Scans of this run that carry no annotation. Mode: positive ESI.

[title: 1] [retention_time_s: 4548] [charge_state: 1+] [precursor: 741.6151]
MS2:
741.615 = 10000
709.588 = 2372
216.922 = 1028
90.977 = 955
226.951 = 891
195.003 = 534
158.964 = 531
710.589 = 492
80.948 = 481
184.074 = 258
218.920 = 122
95.086 = 102
91.058 = 86
206.893 = 82
299.063 = 82
82.946 = 79
146.982 = 79
//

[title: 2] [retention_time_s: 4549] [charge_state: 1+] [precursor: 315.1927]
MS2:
254.212 = 10000
254.248 = 4716
269.267 = 3709
163.005 = 1009
62.983 = 877
270.243 = 827
66.960 = 694
255.214 = 674
270.271 = 620
144.995 = 599
255.158 = 523
116.964 = 499
102.949 = 494
84.081 = 491
255.252 = 486
215.089 = 480
268.263 = 435
218.190 = 394
90.977 = 339
70.066 = 337
84.938 = 328
//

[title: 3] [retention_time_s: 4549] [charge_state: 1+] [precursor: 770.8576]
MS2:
226.952 = 10000
482.754 = 8530
496.770 = 6470
90.977 = 3184
158.964 = 3169
468.739 = 3127
216.922 = 2087
184.073 = 1676
572.824 = 1455
516.758 = 1272
498.752 = 1008
483.755 = 985
481.759 = 980
80.948 = 966
558.806 = 951
307.137 = 846
497.770 = 709
454.724 = 641
495.774 = 611
480.757 = 601
578.797 = 596
554.812 = 361
510.785 = 357
564.784 = 333
494.775 = 305
530.779 = 304
//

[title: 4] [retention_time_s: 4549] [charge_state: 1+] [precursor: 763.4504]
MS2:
198.974 = 10000
226.951 = 3320
90.977 = 2432
763.444 = 2306
218.920 = 1478
435.188 = 1298
158.964 = 1274
164.008 = 999
120.966 = 978
216.923 = 977
623.501 = 844
621.487 = 773
487.244 = 713
216.985 = 679
509.225 = 633
80.948 = 551
176.992 = 415
//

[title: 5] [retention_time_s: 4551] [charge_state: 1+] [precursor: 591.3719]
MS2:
591.370 = 10000
90.977 = 1564
226.950 = 641
158.963 = 621
80.948 = 548
216.921 = 456
545.361 = 250
237.059 = 178
371.887 = 128
479.176 = 125
82.945 = 115
562.938 = 115
387.010 = 108
107.068 = 102
154.051 = 97
67.049 = 95
//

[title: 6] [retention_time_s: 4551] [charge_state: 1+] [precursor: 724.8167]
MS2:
468.738 = 10000
482.753 = 8574
90.977 = 6025
454.722 = 5483
576.707 = 3772
562.691 = 3577
226.951 = 3472
590.721 = 2893
158.964 = 2705
216.923 = 2681
504.781 = 2649
80.948 = 2279
549.809 = 2029
484.734 = 2003
556.716 = 1989
218.920 = 1912
592.698 = 1854
544.788 = 1780
519.763 = 1716
518.792 = 1609
505.754 = 1583
578.685 = 1527
198.957 = 1434
502.743 = 1342
456.699 = 1155
526.777 = 914
541.771 = 828
574.711 = 789
//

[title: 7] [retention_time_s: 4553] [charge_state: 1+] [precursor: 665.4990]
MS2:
148.013 = 10000
558.486 = 8301
540.475 = 5811
130.003 = 2356
90.977 = 1537
559.488 = 1285
226.951 = 1178
198.957 = 1169
158.964 = 967
548.678 = 898
541.475 = 828
216.922 = 598
80.949 = 558
562.689 = 362
//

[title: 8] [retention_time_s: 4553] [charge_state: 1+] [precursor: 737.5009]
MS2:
737.503 = 10000
90.977 = 1676
226.951 = 1223
158.965 = 776
216.924 = 644
198.975 = 489
80.949 = 479
164.009 = 397
120.966 = 375
198.958 = 141
82.946 = 131
146.981 = 122
596.471 = 121
595.471 = 117
81.071 = 104
77.040 = 102
339.157 = 102
208.892 = 95
62.982 = 89
61.905 = 89
//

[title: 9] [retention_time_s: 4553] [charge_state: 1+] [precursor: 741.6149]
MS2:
741.615 = 10000
709.589 = 4956
90.977 = 2015
226.952 = 1604
216.923 = 1559
195.003 = 1015
710.589 = 1013
158.964 = 952
80.948 = 688
66.904 = 615
66.908 = 267
82.946 = 179
184.074 = 177
218.921 = 174
//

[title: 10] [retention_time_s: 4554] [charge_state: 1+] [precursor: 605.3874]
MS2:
605.387 = 10000
216.923 = 1202
90.977 = 715
80.948 = 696
158.965 = 413
66.987 = 401
226.951 = 358
206.893 = 309
82.945 = 78
343.121 = 64
248.922 = 61
341.325 = 56
154.026 = 54
//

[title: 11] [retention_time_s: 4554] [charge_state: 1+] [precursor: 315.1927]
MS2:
254.212 = 10000
254.248 = 5224
269.267 = 3563
163.006 = 905
255.214 = 807
102.949 = 712
270.243 = 675
62.983 = 665
144.995 = 625
116.964 = 553
255.157 = 538
84.081 = 537
218.191 = 440
70.066 = 379
197.920 = 372
268.264 = 366
215.090 = 356
90.977 = 346
270.270 = 338
//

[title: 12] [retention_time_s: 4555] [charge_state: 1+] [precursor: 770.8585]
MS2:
226.951 = 10000
482.754 = 7476
496.770 = 5220
468.738 = 3542
158.964 = 3076
90.977 = 2854
216.923 = 1876
184.073 = 1472
572.821 = 1222
516.760 = 1030
454.722 = 1019
498.750 = 932
80.949 = 923
481.758 = 802
497.765 = 767
483.754 = 651
558.809 = 645
495.776 = 603
510.783 = 591
226.929 = 334
480.759 = 326
564.785 = 315
484.741 = 307
//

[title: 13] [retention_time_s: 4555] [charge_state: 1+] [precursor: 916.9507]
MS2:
226.951 = 10000
90.977 = 7583
395.886 = 6519
409.903 = 4690
158.964 = 4595
381.871 = 3494
886.672 = 2737
216.923 = 2544
337.844 = 2100
80.948 = 1677
319.834 = 911
364.739 = 911
146.982 = 894
440.792 = 878
454.809 = 876
470.805 = 848
218.919 = 808
870.627 = 747
351.860 = 737
856.661 = 652
687.484 = 617
484.821 = 612
382.749 = 540
333.850 = 533
81.070 = 533
597.495 = 526
350.851 = 519
456.791 = 503
//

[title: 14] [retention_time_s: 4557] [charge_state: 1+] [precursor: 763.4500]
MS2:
198.974 = 10000
226.951 = 3457
763.444 = 2881
90.977 = 2023
158.964 = 1610
218.920 = 1522
435.189 = 1364
164.008 = 1087
120.966 = 967
487.241 = 939
216.985 = 894
623.500 = 767
216.922 = 737
509.225 = 680
621.484 = 602
80.948 = 550
67.000 = 522
299.196 = 521
176.993 = 490
66.996 = 375
//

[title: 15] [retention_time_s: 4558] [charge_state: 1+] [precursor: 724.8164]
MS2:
468.738 = 10000
482.753 = 8755
90.977 = 6157
454.723 = 5679
576.707 = 3816
226.951 = 3745
158.964 = 3188
504.780 = 3088
556.716 = 2754
562.693 = 2737
216.923 = 2671
590.721 = 2445
80.948 = 2313
544.791 = 2289
440.710 = 2042
481.758 = 1909
519.765 = 1771
505.752 = 1757
198.957 = 1707
518.792 = 1632
484.732 = 1489
542.700 = 1478
218.920 = 1437
502.745 = 1360
548.676 = 1329
549.811 = 1305
575.710 = 1300
467.742 = 1266
//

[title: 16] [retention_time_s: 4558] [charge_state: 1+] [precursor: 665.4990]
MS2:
148.013 = 10000
558.485 = 8159
540.475 = 6074
130.003 = 2443
90.977 = 1337
226.952 = 1246
559.490 = 1174
198.957 = 1150
541.476 = 1011
548.674 = 905
158.964 = 793
80.948 = 695
216.923 = 652
562.691 = 439
101.972 = 381
//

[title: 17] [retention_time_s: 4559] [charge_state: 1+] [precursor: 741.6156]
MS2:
741.614 = 10000
709.589 = 4927
216.922 = 1521
90.977 = 1194
226.951 = 1193
195.003 = 942
710.590 = 883
66.906 = 740
158.964 = 664
80.948 = 613
184.073 = 298
206.894 = 186
218.920 = 155
//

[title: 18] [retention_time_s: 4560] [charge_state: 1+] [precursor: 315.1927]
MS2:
254.212 = 10000
254.248 = 5026
269.267 = 3829
270.243 = 908
163.006 = 789
255.215 = 765
102.949 = 747
62.982 = 713
144.995 = 675
255.156 = 560
70.066 = 557
268.264 = 529
255.251 = 518
116.964 = 490
84.081 = 432
270.271 = 406
240.232 = 405
197.920 = 398
215.089 = 371
218.190 = 358
90.977 = 325
//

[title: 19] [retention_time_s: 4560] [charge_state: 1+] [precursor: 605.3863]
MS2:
605.387 = 10000
216.923 = 1281
90.977 = 1146
80.948 = 711
226.952 = 521
206.893 = 334
158.963 = 323
82.945 = 110
580.346 = 76
229.771 = 70
374.108 = 63
90.015 = 61
341.900 = 59
243.138 = 58
76.103 = 52
//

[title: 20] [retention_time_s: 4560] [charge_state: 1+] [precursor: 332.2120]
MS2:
332.212 = 10000
270.270 = 3393
269.267 = 966
268.263 = 357
271.273 = 326
98.984 = 275
322.903 = 204
//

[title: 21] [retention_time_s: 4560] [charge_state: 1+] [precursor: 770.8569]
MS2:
226.952 = 10000
482.754 = 7212
496.770 = 6157
90.977 = 3406
158.964 = 3389
468.738 = 2893
184.073 = 2267
216.922 = 2179
498.751 = 1266
572.825 = 1248
66.938 = 1177
483.754 = 1105
80.948 = 1069
307.135 = 922
481.757 = 881
495.769 = 797
497.769 = 779
558.806 = 717
516.761 = 695
464.744 = 687
510.785 = 379
480.756 = 371
82.946 = 308
454.721 = 307
//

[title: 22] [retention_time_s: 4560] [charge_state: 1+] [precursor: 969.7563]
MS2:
969.759 = 10000
90.977 = 1329
226.951 = 1064
609.258 = 882
610.258 = 854
609.757 = 812
158.964 = 725
610.755 = 524
608.762 = 431
216.924 = 403
80.948 = 386
611.257 = 254
765.462 = 157
608.261 = 154
324.062 = 134
198.974 = 127
218.920 = 104
587.747 = 100
786.512 = 89
167.981 = 88
486.940 = 85
800.582 = 80
828.534 = 74
293.310 = 74
113.150 = 68
281.092 = 67
146.167 = 67
139.832 = 66
//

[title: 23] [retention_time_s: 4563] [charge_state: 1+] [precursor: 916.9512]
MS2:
226.951 = 10000
90.977 = 7437
158.964 = 5137
395.886 = 4929
409.902 = 3801
381.869 = 3284
216.923 = 3257
80.948 = 2527
886.671 = 2094
146.982 = 1039
512.849 = 991
86.097 = 760
382.753 = 736
337.845 = 723
440.793 = 675
351.861 = 638
454.806 = 628
498.836 = 590
641.983 = 531
603.377 = 498
669.820 = 498
198.957 = 475
362.923 = 469
243.946 = 449
377.825 = 438
309.307 = 406
167.866 = 396
//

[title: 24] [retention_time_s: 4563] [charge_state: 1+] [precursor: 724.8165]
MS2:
468.739 = 10000
482.754 = 9380
90.977 = 6411
226.952 = 4624
454.722 = 4490
576.708 = 3633
556.719 = 3298
590.719 = 2891
504.779 = 2729
562.691 = 2712
80.948 = 2605
158.965 = 2515
216.923 = 2318
198.957 = 2063
560.684 = 1941
544.791 = 1917
484.732 = 1831
592.701 = 1808
548.673 = 1744
519.764 = 1719
505.755 = 1665
490.763 = 1608
578.689 = 1606
518.794 = 1527
502.743 = 1517
591.703 = 915
549.815 = 904
526.707 = 871
//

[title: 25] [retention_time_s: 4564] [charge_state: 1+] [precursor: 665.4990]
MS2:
148.013 = 10000
558.486 = 7310
540.475 = 5884
130.003 = 1855
90.977 = 1490
226.951 = 1335
198.957 = 1111
559.487 = 1107
158.964 = 770
548.680 = 629
541.478 = 553
216.923 = 500
80.948 = 463
67.092 = 406
549.674 = 359
62.983 = 304
//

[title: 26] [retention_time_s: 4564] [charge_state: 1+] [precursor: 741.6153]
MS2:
741.615 = 10000
709.588 = 6621
216.922 = 2115
90.977 = 1948
226.951 = 1825
710.590 = 1202
195.003 = 966
158.964 = 959
80.948 = 768
66.959 = 732
218.921 = 269
709.464 = 237
184.074 = 216
62.983 = 215
//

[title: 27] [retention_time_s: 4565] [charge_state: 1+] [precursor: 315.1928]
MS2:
254.212 = 10000
254.248 = 4715
269.267 = 3486
270.243 = 884
255.214 = 706
102.948 = 684
163.006 = 681
144.995 = 616
62.983 = 549
270.270 = 490
268.264 = 482
116.964 = 473
70.066 = 415
84.081 = 391
255.157 = 329
215.089 = 325
218.191 = 305
255.251 = 304
//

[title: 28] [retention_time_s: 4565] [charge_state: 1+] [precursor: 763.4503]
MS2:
198.974 = 10000
226.951 = 3394
763.442 = 2781
90.977 = 2181
435.190 = 1389
218.919 = 1346
158.964 = 1238
120.966 = 1113
164.008 = 910
487.243 = 909
216.922 = 778
509.224 = 766
216.984 = 732
623.503 = 667
299.196 = 600
176.993 = 490
621.487 = 438
80.948 = 429
622.491 = 388
//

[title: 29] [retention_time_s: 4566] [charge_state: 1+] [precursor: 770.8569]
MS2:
226.952 = 10000
482.754 = 6685
496.770 = 5132
90.977 = 3403
468.738 = 2917
158.964 = 2815
216.923 = 2169
184.073 = 1874
80.948 = 1050
572.822 = 1017
307.135 = 936
481.759 = 894
454.722 = 770
516.761 = 732
483.755 = 653
558.806 = 649
498.751 = 626
480.758 = 603
510.785 = 363
495.773 = 349
//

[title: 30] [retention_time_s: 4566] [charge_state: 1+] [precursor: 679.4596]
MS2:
679.460 = 10000
576.708 = 1132
90.977 = 1105
562.691 = 955
528.687 = 692
158.964 = 569
226.952 = 489
216.923 = 404
80.948 = 394
546.685 = 381
560.718 = 367
534.662 = 332
564.672 = 330
563.689 = 326
148.014 = 309
516.654 = 305
548.679 = 300
577.704 = 284
572.505 = 280
339.158 = 267
578.689 = 259
498.676 = 203
530.668 = 119
529.691 = 112
290.246 = 102
544.678 = 100
608.697 = 98
561.702 = 96
//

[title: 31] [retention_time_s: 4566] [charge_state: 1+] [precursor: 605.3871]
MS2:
605.388 = 10000
216.922 = 1076
90.977 = 714
80.948 = 506
158.965 = 403
226.951 = 318
206.893 = 113
264.854 = 95
236.992 = 79
578.051 = 69
350.819 = 69
381.208 = 65
196.864 = 61
125.151 = 56
282.270 = 54
241.799 = 54
137.135 = 53
82.945 = 53
148.983 = 53
//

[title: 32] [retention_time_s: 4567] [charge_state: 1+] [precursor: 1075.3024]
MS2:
1075.301 = 10000
90.977 = 2454
226.951 = 2281
158.964 = 1743
216.923 = 1116
80.949 = 540
687.481 = 540
218.920 = 253
734.467 = 224
824.964 = 159
496.856 = 158
653.956 = 155
629.875 = 152
352.897 = 150
//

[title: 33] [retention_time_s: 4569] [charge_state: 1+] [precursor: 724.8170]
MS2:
482.754 = 10000
468.739 = 9272
90.977 = 6201
454.721 = 5493
226.951 = 4404
216.923 = 4065
158.964 = 3987
576.709 = 3828
504.780 = 3140
590.726 = 2869
562.689 = 2307
502.745 = 2279
80.948 = 2253
556.716 = 2212
519.764 = 2057
518.788 = 1948
548.676 = 1912
505.752 = 1893
440.707 = 1843
484.736 = 1830
549.809 = 1725
544.792 = 1709
456.704 = 1664
578.685 = 1564
542.701 = 1437
526.705 = 1394
490.764 = 1345
592.705 = 1299
//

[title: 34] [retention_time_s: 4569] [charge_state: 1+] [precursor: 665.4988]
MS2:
148.013 = 10000
558.486 = 7739
540.475 = 5898
130.003 = 1990
90.977 = 1434
226.952 = 1263
559.489 = 1008
198.957 = 914
158.964 = 867
548.679 = 698
216.922 = 670
541.476 = 597
80.948 = 453
66.909 = 408
562.691 = 366
530.666 = 318
//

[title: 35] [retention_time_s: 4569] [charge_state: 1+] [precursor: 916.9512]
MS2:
226.952 = 10000
90.977 = 8179
395.886 = 6489
409.902 = 5376
158.964 = 4307
381.871 = 3398
216.923 = 3250
80.948 = 2993
146.982 = 2395
454.808 = 1980
198.957 = 1025
512.851 = 969
218.920 = 942
440.789 = 912
337.843 = 891
456.788 = 856
468.827 = 833
382.752 = 811
886.669 = 804
470.805 = 778
351.860 = 772
789.578 = 725
319.834 = 724
198.975 = 709
442.774 = 699
413.891 = 655
362.926 = 634
484.819 = 615
//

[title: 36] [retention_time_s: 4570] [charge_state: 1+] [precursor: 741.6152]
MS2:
741.615 = 10000
709.589 = 7896
216.923 = 2966
90.977 = 2279
195.003 = 1982
226.952 = 1782
710.592 = 1433
158.964 = 1390
80.948 = 1073
67.005 = 848
206.895 = 507
67.001 = 393
218.921 = 251
//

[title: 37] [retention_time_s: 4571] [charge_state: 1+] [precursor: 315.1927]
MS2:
254.212 = 10000
254.248 = 4636
269.267 = 3723
163.005 = 1119
270.243 = 884
102.948 = 648
144.995 = 644
255.215 = 619
116.964 = 611
62.982 = 574
84.081 = 522
255.157 = 491
270.271 = 480
255.251 = 459
70.066 = 361
80.948 = 355
215.089 = 351
90.977 = 326
//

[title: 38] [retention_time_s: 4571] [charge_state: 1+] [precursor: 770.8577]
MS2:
226.951 = 10000
482.754 = 7871
496.770 = 6001
468.738 = 3201
90.977 = 2888
158.964 = 2203
184.073 = 1815
216.923 = 1671
516.759 = 1213
572.822 = 1177
80.948 = 1031
558.806 = 870
483.755 = 867
481.757 = 829
498.750 = 814
454.723 = 803
497.767 = 700
66.983 = 699
495.772 = 634
443.126 = 617
464.743 = 611
307.135 = 590
480.758 = 571
362.926 = 545
66.987 = 327
//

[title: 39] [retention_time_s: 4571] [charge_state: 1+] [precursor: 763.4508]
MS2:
198.974 = 10000
226.951 = 3208
763.447 = 2886
90.977 = 2042
158.964 = 1509
218.919 = 1190
435.187 = 1158
164.008 = 1041
120.967 = 1039
216.922 = 916
216.985 = 875
487.245 = 863
80.948 = 742
299.196 = 710
623.499 = 673
509.224 = 540
621.485 = 430
176.993 = 425
622.486 = 381
//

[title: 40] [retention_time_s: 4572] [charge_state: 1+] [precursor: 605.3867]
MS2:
605.387 = 10000
216.922 = 1151
90.977 = 939
80.948 = 627
226.951 = 448
158.964 = 342
206.893 = 232
533.332 = 71
62.982 = 63
458.220 = 61
//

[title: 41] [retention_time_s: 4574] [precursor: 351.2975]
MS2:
290.245 = 10000
274.979 = 1305
351.298 = 1208
139.015 = 1002
291.249 = 730
272.982 = 655
336.273 = 479
340.913 = 367
//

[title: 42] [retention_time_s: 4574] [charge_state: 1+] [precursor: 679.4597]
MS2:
679.460 = 10000
576.707 = 1100
562.691 = 938
90.977 = 858
528.685 = 677
226.952 = 497
158.964 = 493
548.674 = 402
67.013 = 387
148.013 = 367
80.948 = 333
216.923 = 315
560.708 = 298
534.662 = 298
546.669 = 266
554.492 = 255
529.689 = 251
516.653 = 245
572.507 = 241
577.704 = 233
563.689 = 196
564.674 = 191
498.677 = 186
339.159 = 173
578.690 = 117
530.669 = 107
544.682 = 106
62.982 = 99
//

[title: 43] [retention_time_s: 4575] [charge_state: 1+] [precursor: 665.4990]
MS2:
148.013 = 10000
558.485 = 8525
540.475 = 5732
130.003 = 1758
90.977 = 1548
559.489 = 1377
226.952 = 1241
198.956 = 955
158.964 = 908
541.475 = 865
548.674 = 806
216.922 = 598
80.949 = 531
62.982 = 347
530.664 = 342
//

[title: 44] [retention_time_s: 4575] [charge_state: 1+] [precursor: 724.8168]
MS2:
468.738 = 10000
482.753 = 8369
90.977 = 6055
454.722 = 5635
226.952 = 4253
576.706 = 3503
504.779 = 2874
556.718 = 2842
562.692 = 2656
484.730 = 2617
158.964 = 2439
505.750 = 2257
544.791 = 2124
590.722 = 2101
216.922 = 2052
198.957 = 1985
80.948 = 1969
549.811 = 1909
548.678 = 1742
518.788 = 1678
519.768 = 1667
502.741 = 1636
440.707 = 1600
218.920 = 1392
578.687 = 1379
542.695 = 1316
526.706 = 1295
555.789 = 828
//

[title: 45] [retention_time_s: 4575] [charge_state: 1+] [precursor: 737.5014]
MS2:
737.503 = 10000
90.977 = 2102
226.951 = 1311
158.964 = 1050
216.924 = 691
67.029 = 652
198.975 = 645
164.009 = 485
120.967 = 472
80.948 = 212
218.920 = 209
67.025 = 197
95.086 = 175
146.982 = 145
491.286 = 121
273.236 = 117
231.994 = 113
208.761 = 105
288.219 = 104
413.950 = 102
271.910 = 97
164.093 = 91
88.125 = 86
//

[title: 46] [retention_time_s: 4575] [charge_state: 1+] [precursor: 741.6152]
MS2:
741.615 = 10000
709.588 = 7661
90.977 = 3184
226.951 = 2808
216.923 = 2800
710.594 = 2004
158.964 = 1753
195.002 = 1696
80.948 = 1316
218.921 = 295
184.074 = 271
146.982 = 240
//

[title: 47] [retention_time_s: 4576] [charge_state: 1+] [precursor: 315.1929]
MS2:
254.212 = 10000
254.248 = 4710
269.267 = 3529
163.006 = 868
270.243 = 850
255.157 = 749
255.215 = 725
144.995 = 682
102.948 = 609
268.263 = 607
116.964 = 590
84.081 = 467
70.066 = 466
62.982 = 419
270.271 = 400
215.089 = 335
//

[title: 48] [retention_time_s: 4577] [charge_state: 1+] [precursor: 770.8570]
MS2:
226.951 = 10000
482.754 = 7881
496.770 = 6367
468.739 = 3086
90.977 = 3081
158.964 = 3079
216.923 = 2080
184.073 = 1831
80.948 = 1302
572.824 = 1292
516.762 = 1093
481.757 = 1074
558.809 = 1050
498.747 = 1029
497.767 = 915
483.751 = 903
454.722 = 825
307.135 = 760
510.785 = 687
530.775 = 622
494.774 = 523
495.771 = 513
//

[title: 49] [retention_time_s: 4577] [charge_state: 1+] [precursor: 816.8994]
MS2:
90.977 = 10000
226.952 = 7368
495.889 = 6758
158.964 = 5625
496.770 = 3262
80.948 = 3215
414.816 = 2869
216.923 = 2498
400.802 = 1498
437.850 = 1487
423.831 = 1432
482.755 = 1320
434.805 = 1187
510.786 = 1152
448.820 = 1099
409.820 = 1028
386.787 = 1000
481.876 = 928
418.810 = 896
198.974 = 832
374.785 = 786
749.589 = 778
432.829 = 776
218.918 = 773
372.768 = 754
435.185 = 739
380.451 = 697
375.812 = 667
//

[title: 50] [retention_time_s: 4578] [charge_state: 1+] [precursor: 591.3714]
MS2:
591.370 = 10000
90.977 = 1259
226.951 = 613
158.963 = 602
80.948 = 576
545.360 = 472
216.922 = 436
455.235 = 168
282.247 = 130
491.275 = 116
114.873 = 113
//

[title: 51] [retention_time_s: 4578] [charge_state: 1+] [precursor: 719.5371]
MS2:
90.977 = 10000
226.951 = 7744
158.964 = 5547
719.535 = 5225
80.948 = 3386
216.923 = 2629
184.074 = 2266
198.956 = 899
218.920 = 816
82.945 = 709
502.130 = 554
81.071 = 530
56.057 = 479
//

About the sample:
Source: Bathymodiolus gladius
Mass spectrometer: Q Exactive
Preparation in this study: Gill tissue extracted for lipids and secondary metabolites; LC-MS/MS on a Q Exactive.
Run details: material: gill tissue
Study: Bathymodiolus comp
